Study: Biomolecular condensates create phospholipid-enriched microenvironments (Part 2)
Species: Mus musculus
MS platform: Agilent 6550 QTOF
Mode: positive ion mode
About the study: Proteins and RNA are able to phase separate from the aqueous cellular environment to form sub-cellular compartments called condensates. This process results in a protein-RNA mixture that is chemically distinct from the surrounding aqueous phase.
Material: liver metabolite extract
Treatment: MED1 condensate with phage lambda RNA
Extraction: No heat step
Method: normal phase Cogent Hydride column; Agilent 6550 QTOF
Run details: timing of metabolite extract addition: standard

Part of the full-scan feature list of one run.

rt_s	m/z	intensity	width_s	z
292	213.2	2.7e4	38	-
292	271.2	2.3e4	19	-
293	241.2	3.1e4	57	-
293	255.2	2.9e4	51	-
293	283.2	2.3e4	22	-
293	271.2	2.2e4	17	-
294	297.2	2.6e4	35	-
294	313.3	2.5e4	18	-
294	327.3	2.2e4	17	-
301	152.1	2.4e4	19	-
305	766.5	2.8e4	35	-
309	925.2	2.3e4	7	-
316	168.0	2.3e4	5	-
321	241.2	2.5e4	14	-
323	269.2	2.5e4	14	-
326	263.1	2.4e4	6	-
327	333.1	2.5e4	18	-
329	901.2	2.6e4	26	-
333	346.0	2.3e4	21	-
344	744.6	3.4e4	23	-
349	718.5	3.4e4	20	-
379	768.6	3.2e4	6	-
384	740.5	3.6e4	7	-
425	284.1	3.4e4	15	-
446	520.3	3.3e4	5	-
446	580.2	3.3e4	21	-
462	541.2	3.5e4	5	-
483	746.4	2.9e4	4	-
491	859.2	3.5e4	20	-
494	405.0	2.7e4	14	-
495	921.2	2.2e4	12	-
496	901.2	3.2e4	39	-
500	165.1	3.1e4	4	-
501	372.1	3.3e4	41	-
509	188.1	2.9e4	12	-
510	144.1	2.7e4	8	-
513	276.1	3.0e4	21	-
516	124.1	2.1e4	8	-
517	388.3	2.4e4	4	-
517	360.2	2.3e4	4	-
517	402.3	2.2e4	4	-
518	546.3	2.5e4	4	-
518	374.3	2.2e4	5	-
527	227.2	1.6e4	7	-
528	371.3	3.2e4	9	-
528	360.2	1.9e4	7	-
529	192.1	2.8e4	9	-
529	828.6	2.4e4	10	-
529	546.3	2.3e4	9	-
529	374.3	1.9e4	7	-
529	322.1	1.8e4	7	-
529	388.3	1.8e4	7	-
529	382.1	1.7e4	5	-
529	145.1	1.7e4	8	-
529	402.3	1.7e4	7	-
529	390.2	1.5e4	7	-
529	416.3	1.5e4	7	-
529	444.3	1.4e4	7	-
529	404.3	1.4e4	5	-
529	430.4	1.4e4	6	-
529	416.3	1.4e4	5	-
529	400.3	1.3e4	6	-
530	908.5	2.7e4	11	1
530	386.3	1.3e4	6	-
530	444.4	1.3e4	6	-
530	358.3	1.2e4	7	-
530	458.4	1.1e4	5	-
531	820.6	2.7e4	5	1
531	252.1	2.1e4	6	-
531	818.6	1.2e4	6	-
532	313.3	1.1e4	9	-
533	297.2	1.3e4	8	-
533	1136.6	1.1e4	6	-
533	199.2	9.6e3	4	-
533	341.3	7.8e3	4	-
534	243.2	6.9e3	5	-
535	882.5	2.9e4	11	1
535	844.5	1.3e4	7	-
535	696.4	1.0e4	7	-
535	802.5	8.2e3	5	-
536	796.6	3.2e4	11	1
536	794.6	2.1e4	8	1
536	195.1	7.9e3	5	-
537	792.6	1.8e4	9	1
537	261.1	8.1e3	8	-
537	367.2	7.1e3	4	-
538	794.6	2.1e4	10	1
539	856.5	9.3e3	4	-
539	341.3	8.4e3	14	-
540	313.3	1.1e4	17	-
540	891.6	1.1e4	8	-
540	188.1	8.4e3	19	-
541	356.1	1.5e4	12	-
542	768.6	1.9e4	10	-
542	822.6	1.4e4	14	-
543	206.1	1.8e4	16	-
543	199.2	9.2e3	12	-
543	327.3	8.9e3	15	-
543	195.1	8.4e3	8	-
544	297.2	9.4e3	18	-
